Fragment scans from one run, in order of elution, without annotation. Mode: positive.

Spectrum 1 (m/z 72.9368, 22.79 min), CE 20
Mz: [55.9346, 72.9377]
abundance: [100, 33]

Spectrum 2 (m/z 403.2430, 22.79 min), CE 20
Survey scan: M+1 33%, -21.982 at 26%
Mz: [191.0185, 235.8415, 332.6777, 341.2528, 378.7978]
abundance: [14, 100, 14, 38, 14]

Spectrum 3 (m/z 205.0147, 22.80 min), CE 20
Mz: [41.3315, 43.6259, 132.9694, 181.0383]
abundance: [22, 22, 100, 22]

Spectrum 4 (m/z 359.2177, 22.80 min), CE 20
Mz: [57.0686, 110.0710, 129.9172, 163.1675, 205.8632, 229.9417, 294.8349, 300.9335, 359.2165]
abundance: [67, 12, 27, 12, 100, 12, 33, 51, 29]

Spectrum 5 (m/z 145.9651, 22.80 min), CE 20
Mz: [52.0741, 55.9336, 56.9410]
abundance: [18, 100, 64]

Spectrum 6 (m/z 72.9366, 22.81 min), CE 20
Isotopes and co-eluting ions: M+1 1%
Mz: [45.4573, 49.8792, 54.3532, 55.9345, 57.9339, 72.9362]
abundance: [6, 6, 6, 100, 18, 76]

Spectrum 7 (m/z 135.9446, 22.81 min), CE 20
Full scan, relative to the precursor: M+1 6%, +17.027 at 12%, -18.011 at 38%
Mz: [72.9371, 75.1703, 83.4554]
abundance: [100, 19, 19]

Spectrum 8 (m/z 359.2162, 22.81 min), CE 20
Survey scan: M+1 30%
Mz: [43.0547, 57.0694, 61.0405, 83.0095, 95.0873, 157.8804, 245.9602, 276.9416, 351.7729, 352.8379, 359.2146]
abundance: [62, 100, 47, 44, 71, 97, 53, 11, 11, 11, 59]

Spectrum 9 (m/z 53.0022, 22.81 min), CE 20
Mz: [53.0038]
abundance: [100]

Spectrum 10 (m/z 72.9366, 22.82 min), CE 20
Mz: [40.5771, 55.9342, 62.2006]
abundance: [15, 100, 15]

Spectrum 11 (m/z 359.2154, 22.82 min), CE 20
Mz: [41.0388, 211.0007, 267.1632, 341.3016, 359.2134]
abundance: [100, 22, 71, 59, 78]

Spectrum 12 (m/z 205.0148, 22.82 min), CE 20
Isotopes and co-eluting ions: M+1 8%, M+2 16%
Mz: [43.0166, 52.9533, 56.9457, 68.0904, 74.9510, 80.1012, 147.9770, 166.0025]
abundance: [100, 13, 34, 13, 98, 13, 39, 13]

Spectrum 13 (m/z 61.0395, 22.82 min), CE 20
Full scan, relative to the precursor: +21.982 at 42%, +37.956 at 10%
Mz: [59.6053]
abundance: [100]

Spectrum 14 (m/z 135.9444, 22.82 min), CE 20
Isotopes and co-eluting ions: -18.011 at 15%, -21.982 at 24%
Mz: [74.9413]
abundance: [100]

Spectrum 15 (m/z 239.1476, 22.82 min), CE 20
Mz: [41.0468, 43.0168, 43.0545, 45.0339, 56.4165, 61.0395, 69.0689, 142.9835, 148.9866, 153.8484, 158.6023, 166.9821, 177.9896, 228.9413]
abundance: [18, 20, 15, 100, 3, 18, 22, 8, 12, 3, 3, 15, 13, 17]

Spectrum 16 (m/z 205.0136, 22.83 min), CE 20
Mz: [43.0177, 55.9335, 58.0095, 84.9598, 95.0581]
abundance: [100, 77, 19, 65, 92]

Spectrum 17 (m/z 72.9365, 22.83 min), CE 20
Mz: [55.9342, 72.9372]
abundance: [100, 50]

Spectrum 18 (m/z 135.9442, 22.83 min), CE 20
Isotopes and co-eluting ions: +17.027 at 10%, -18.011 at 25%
Mz: [40.7335, 98.5669, 108.2074]
abundance: [100, 100, 100]

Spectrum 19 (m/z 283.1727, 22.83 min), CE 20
Mz: [41.0387, 45.0348, 55.0179, 59.0495, 67.0541, 69.0311, 89.0596, 117.9402, 130.9237, 159.2998, 159.9535, 162.9946, 200.9144, 224.6057, 239.0175, 249.7338]
abundance: [60, 100, 63, 38, 52, 56, 48, 48, 63, 9, 49, 42, 9, 9, 28, 9]

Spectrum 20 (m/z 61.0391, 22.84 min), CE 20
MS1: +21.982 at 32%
Mz: [43.9839]
abundance: [100]

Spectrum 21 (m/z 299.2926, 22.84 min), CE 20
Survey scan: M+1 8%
Mz: [45.0324, 155.9725, 165.8993, 205.7914, 240.9669, 299.2890]
abundance: [89, 51, 100, 16, 53, 56]

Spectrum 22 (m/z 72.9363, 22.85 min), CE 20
Mz: [55.9342, 57.8038, 70.6429, 72.9357]
abundance: [100, 8, 8, 31]

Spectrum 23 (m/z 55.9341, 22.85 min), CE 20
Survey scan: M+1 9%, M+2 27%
Mz: [55.9350, 55.9464]
abundance: [100, 68]

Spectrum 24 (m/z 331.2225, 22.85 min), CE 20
Mz: [41.0370, 43.0540, 57.0720, 69.0707, 87.5935, 90.9476, 115.9566, 127.8916, 132.9047, 145.9634, 146.9487, 150.9128, 167.9166, 175.9754, 201.9202, 209.9636, 210.9705, 331.2235]
abundance: [30, 80, 34, 25, 18, 32, 22, 23, 41, 22, 24, 17, 40, 22, 19, 20, 24, 100]

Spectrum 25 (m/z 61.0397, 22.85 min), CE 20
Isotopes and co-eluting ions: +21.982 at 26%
Mz: [53.2397, 54.5225, 59.5058]
abundance: [100, 100, 100]

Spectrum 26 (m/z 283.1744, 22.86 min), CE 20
Mz: [41.0386, 43.0527, 43.0601, 45.0330, 55.9332, 57.0701, 69.0733, 69.0848, 70.0653, 116.9610, 147.3181, 169.1598, 272.8867]
abundance: [76, 33, 30, 100, 19, 38, 27, 16, 37, 44, 7, 36, 7]

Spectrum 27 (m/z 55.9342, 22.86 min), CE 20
Mz: [53.0013, 55.9339]
abundance: [17, 100]

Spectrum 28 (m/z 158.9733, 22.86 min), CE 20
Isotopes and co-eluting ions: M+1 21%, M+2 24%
Mz: [55.9341, 56.9350, 56.9422, 70.9565, 149.0938]
abundance: [56, 40, 100, 39, 7]

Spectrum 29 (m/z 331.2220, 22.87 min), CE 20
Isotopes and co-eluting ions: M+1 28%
Mz: [43.0609, 57.0695, 109.0989, 120.9518, 125.1308, 132.9024, 148.9808, 150.9146, 168.9235, 180.9173, 187.9007, 208.9596, 210.9460, 211.9012, 211.9417, 212.9683, 227.9492, 331.2225]
abundance: [57, 71, 30, 51, 40, 18, 34, 31, 31, 43, 27, 21, 22, 30, 34, 20, 35, 100]

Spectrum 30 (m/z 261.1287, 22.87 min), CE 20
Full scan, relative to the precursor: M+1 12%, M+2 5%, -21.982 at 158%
Mz: [51.9393, 120.8982, 145.0696, 149.0920, 149.9568, 176.9271, 261.1294]
abundance: [67, 17, 63, 100, 81, 92, 65]

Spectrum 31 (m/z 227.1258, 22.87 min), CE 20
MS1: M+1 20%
Mz: [51.4059, 53.0378, 88.9754]
abundance: [17, 100, 17]

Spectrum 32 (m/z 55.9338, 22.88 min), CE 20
Mz: [42.2337, 55.9340]
abundance: [9, 100]

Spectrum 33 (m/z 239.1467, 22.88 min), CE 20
Mz: [43.0166, 45.0342, 70.0247, 72.9361, 86.2247, 86.9529, 101.6142, 116.9749, 119.0338, 119.4182, 127.2369, 179.9758, 216.8743]
abundance: [73, 88, 10, 100, 10, 56, 10, 22, 10, 10, 10, 67, 41]

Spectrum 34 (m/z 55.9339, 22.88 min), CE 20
Mz: [55.9344]
abundance: [100]

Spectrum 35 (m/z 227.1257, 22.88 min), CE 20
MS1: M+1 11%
Mz: [53.0368, 55.9334, 62.9690, 139.2553]
abundance: [93, 100, 30, 30]

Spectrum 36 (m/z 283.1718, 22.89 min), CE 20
Mz: [43.0550, 43.9947, 45.0326, 46.0379, 53.0389, 55.0541, 57.0688, 57.4449, 60.9770, 142.1204, 181.9187, 246.7794, 266.2240]
abundance: [51, 15, 100, 25, 25, 73, 60, 16, 7, 35, 31, 7, 7]

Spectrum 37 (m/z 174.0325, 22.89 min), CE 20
Mz: [48.2957, 60.9107, 66.2432, 144.5631, 150.9689]
abundance: [20, 20, 20, 20, 100]

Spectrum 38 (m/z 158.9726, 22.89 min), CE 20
Mz: [55.9336, 56.9425, 66.8638, 78.9477, 84.5892, 113.7169, 123.1954]
abundance: [34, 100, 8, 8, 8, 8, 8]

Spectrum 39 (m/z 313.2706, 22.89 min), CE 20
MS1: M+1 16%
Mz: [43.0541, 57.0700, 193.9161, 286.9246, 313.2694]
abundance: [12, 100, 22, 11, 43]

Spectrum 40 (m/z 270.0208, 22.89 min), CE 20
Mz: [41.0391, 43.0176, 55.9344, 57.0711, 98.9500, 141.9801, 164.9859, 177.9112, 195.0141, 203.9356, 262.2384]
abundance: [48, 59, 67, 100, 58, 36, 67, 51, 52, 42, 12]

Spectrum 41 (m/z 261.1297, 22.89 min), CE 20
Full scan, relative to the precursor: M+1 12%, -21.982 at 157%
Mz: [51.9400, 89.9386, 114.9586, 209.8724, 261.1277]
abundance: [100, 24, 63, 72, 56]

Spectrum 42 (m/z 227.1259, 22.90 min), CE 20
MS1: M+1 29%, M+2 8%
Mz: [41.0382, 51.0225, 70.8359, 184.5786, 220.1082]
abundance: [84, 100, 13, 13, 13]

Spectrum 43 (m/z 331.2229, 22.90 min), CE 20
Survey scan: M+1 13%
Mz: [41.0381, 55.9347, 57.0685, 104.0607, 115.9583, 121.0627, 130.9813, 165.9011, 173.9814, 174.0354, 178.9209, 186.9326, 208.9808, 223.9422, 241.9542, 257.2477, 288.0258, 331.2234]
abundance: [27, 29, 61, 52, 29, 38, 43, 29, 29, 22, 29, 34, 29, 46, 42, 38, 31, 100]

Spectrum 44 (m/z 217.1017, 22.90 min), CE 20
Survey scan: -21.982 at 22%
Mz: [53.9382, 55.9333, 56.9421, 70.9602, 70.9775, 115.0314, 149.0118, 156.9774, 176.9836]
abundance: [27, 56, 63, 100, 53, 12, 45, 54, 53]

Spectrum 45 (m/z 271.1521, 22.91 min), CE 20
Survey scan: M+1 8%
Mz: [55.0552, 58.0656, 132.9008, 151.9208, 178.9082, 190.9733, 194.1288, 255.0224]
abundance: [100, 86, 86, 88, 46, 84, 16, 51]

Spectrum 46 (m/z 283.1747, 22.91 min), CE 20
Mz: [41.0380, 45.0324, 55.0544, 57.0682, 83.0853, 133.0749, 133.0860, 154.0765, 190.0119, 236.9131, 240.2289, 247.2415]
abundance: [100, 85, 33, 90, 44, 8, 59, 35, 24, 35, 30, 37]

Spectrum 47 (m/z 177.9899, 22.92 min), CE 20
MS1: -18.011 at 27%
Mz: [70.9582, 91.3302]
abundance: [100, 13]

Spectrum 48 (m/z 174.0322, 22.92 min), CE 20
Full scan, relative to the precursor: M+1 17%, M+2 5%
Mz: [55.9337, 108.9587, 116.9763, 119.0750, 142.0307]
abundance: [66, 66, 100, 14, 14]

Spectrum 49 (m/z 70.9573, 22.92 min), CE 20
Mz: [41.6149, 43.1538, 53.9378]
abundance: [18, 18, 100]

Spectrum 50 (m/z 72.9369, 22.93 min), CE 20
Mz: [55.9453, 72.9357]
abundance: [100, 94]

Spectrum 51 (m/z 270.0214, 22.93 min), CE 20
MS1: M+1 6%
Mz: [43.0555, 46.0429, 55.0532, 55.9334, 89.0585, 130.9802, 160.9106, 168.8602, 184.9080, 191.0403, 193.9409, 210.9354, 227.0763, 265.1147]
abundance: [100, 91, 95, 76, 42, 95, 60, 47, 75, 16, 53, 25, 16, 16]

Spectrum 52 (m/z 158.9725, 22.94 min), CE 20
Mz: [55.9349, 56.9417, 70.9576, 72.9360, 74.9526, 107.9296]
abundance: [12, 100, 16, 17, 11, 4]

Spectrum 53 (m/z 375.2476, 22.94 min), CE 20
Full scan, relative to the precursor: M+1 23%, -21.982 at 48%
Mz: [242.0146, 249.2051, 306.0313, 313.8063, 375.2528]
abundance: [39, 7, 7, 7, 100]

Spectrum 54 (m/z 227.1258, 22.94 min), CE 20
Mz: [45.0334, 60.1965, 90.4790, 110.1386, 121.0654, 129.2732, 168.5231, 185.3995]
abundance: [100, 14, 14, 14, 66, 14, 14, 14]

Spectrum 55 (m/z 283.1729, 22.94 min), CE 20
Mz: [41.0387, 43.0552, 45.0326, 45.9343, 55.0530, 55.9331, 56.9418, 57.0689, 69.0692, 71.0887, 83.0497, 89.0596, 91.0539, 107.5821, 198.2226, 205.9402, 228.3856, 265.2499]
abundance: [56, 100, 30, 13, 51, 23, 61, 58, 37, 66, 67, 27, 61, 11, 44, 11, 11, 32]

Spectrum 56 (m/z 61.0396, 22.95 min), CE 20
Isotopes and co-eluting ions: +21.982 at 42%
Mz: [51.0246]
abundance: [100]

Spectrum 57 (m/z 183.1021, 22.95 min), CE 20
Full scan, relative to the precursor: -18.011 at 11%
Mz: [43.0184, 69.9497, 112.6868, 115.5039]
abundance: [100, 13, 13, 13]

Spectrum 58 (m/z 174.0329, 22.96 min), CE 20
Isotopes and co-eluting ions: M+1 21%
Mz: [43.0175, 129.7812]
abundance: [100, 14]

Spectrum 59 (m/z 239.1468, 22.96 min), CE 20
Mz: [45.0336, 48.8105, 55.9324, 57.0702, 77.1564, 138.9622, 144.9580, 147.6499, 163.9751, 164.9834, 184.9187]
abundance: [100, 2, 12, 12, 2, 9, 10, 6, 12, 13, 12]

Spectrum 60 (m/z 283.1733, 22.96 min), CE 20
Mz: [45.0154, 45.0337, 55.0529, 55.9349, 56.0202, 57.0842, 109.1031, 121.0834, 140.1156, 173.9716]
abundance: [54, 100, 69, 21, 36, 44, 50, 40, 30, 40]

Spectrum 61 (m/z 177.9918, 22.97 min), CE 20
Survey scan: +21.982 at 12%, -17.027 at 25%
Mz: [55.9349, 56.9644, 90.8502]
abundance: [100, 86, 14]

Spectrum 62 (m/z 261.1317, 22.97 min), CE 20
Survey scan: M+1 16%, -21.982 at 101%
Mz: [61.0395, 87.0088, 146.9715, 178.9991, 185.9799, 211.0190]
abundance: [81, 13, 100, 45, 81, 13]

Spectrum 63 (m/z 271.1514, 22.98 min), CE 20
Mz: [56.9371, 81.0718, 123.9463, 130.9116, 144.9925, 146.7369, 150.9359, 152.9370, 190.9442, 199.9175, 205.9850]
abundance: [42, 64, 46, 40, 58, 11, 100, 54, 66, 11, 60]

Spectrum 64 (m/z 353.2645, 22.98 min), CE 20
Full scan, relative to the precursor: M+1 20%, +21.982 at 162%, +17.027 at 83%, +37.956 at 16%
Mz: [45.0335, 57.0689, 57.0805, 61.0395, 72.9362, 85.1018, 97.0033, 156.9672, 178.0516, 182.9809, 201.9521, 217.7524, 261.8847, 290.2275, 295.2238]
abundance: [31, 100, 37, 40, 45, 39, 8, 34, 38, 47, 39, 8, 17, 8, 8]

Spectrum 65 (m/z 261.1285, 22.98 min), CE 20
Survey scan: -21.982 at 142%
Mz: [90.7663, 102.9467, 148.9884, 200.2599]
abundance: [21, 67, 100, 21]

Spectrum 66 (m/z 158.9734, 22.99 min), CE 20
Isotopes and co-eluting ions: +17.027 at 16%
Mz: [43.0178, 45.1949, 48.8204, 56.9415, 72.9398]
abundance: [19, 3, 3, 100, 13]

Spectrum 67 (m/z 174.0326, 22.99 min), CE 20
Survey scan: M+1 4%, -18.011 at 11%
Mz: [55.9343, 72.9361, 85.5721, 131.4211]
abundance: [100, 38, 10, 10]

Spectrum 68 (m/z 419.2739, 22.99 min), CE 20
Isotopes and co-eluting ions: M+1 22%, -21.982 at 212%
Mz: [137.9115, 206.8591, 210.8769, 233.9420, 265.9083, 304.0771, 373.7130, 414.9116, 419.2740]
abundance: [57, 62, 79, 49, 45, 77, 87, 19, 100]

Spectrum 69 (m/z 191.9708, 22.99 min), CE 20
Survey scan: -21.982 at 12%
Mz: [70.7803, 131.0713]
abundance: [29, 100]

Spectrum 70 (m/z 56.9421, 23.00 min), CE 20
Mz: [55.9340, 55.9426, 56.9346, 56.9421]
abundance: [100, 56, 32, 32]

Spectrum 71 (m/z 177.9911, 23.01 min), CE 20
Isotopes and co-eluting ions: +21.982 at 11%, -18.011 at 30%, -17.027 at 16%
Mz: [47.1492, 50.3710, 58.9521, 84.7830, 93.5181, 106.9554, 132.9022]
abundance: [19, 19, 100, 19, 19, 19, 89]

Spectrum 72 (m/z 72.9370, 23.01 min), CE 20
Mz: [55.9341, 57.8181]
abundance: [100, 7]

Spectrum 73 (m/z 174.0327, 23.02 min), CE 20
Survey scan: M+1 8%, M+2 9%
Mz: [40.9876, 103.6027]
abundance: [100, 15]

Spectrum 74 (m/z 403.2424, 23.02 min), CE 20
Mz: [43.0178, 55.9218, 74.0760, 193.8726, 324.9217, 382.3576, 403.2464]
abundance: [80, 13, 13, 13, 22, 13, 100]

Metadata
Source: Homo sapiens
Mass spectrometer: Bruker TIMS tof MS
Study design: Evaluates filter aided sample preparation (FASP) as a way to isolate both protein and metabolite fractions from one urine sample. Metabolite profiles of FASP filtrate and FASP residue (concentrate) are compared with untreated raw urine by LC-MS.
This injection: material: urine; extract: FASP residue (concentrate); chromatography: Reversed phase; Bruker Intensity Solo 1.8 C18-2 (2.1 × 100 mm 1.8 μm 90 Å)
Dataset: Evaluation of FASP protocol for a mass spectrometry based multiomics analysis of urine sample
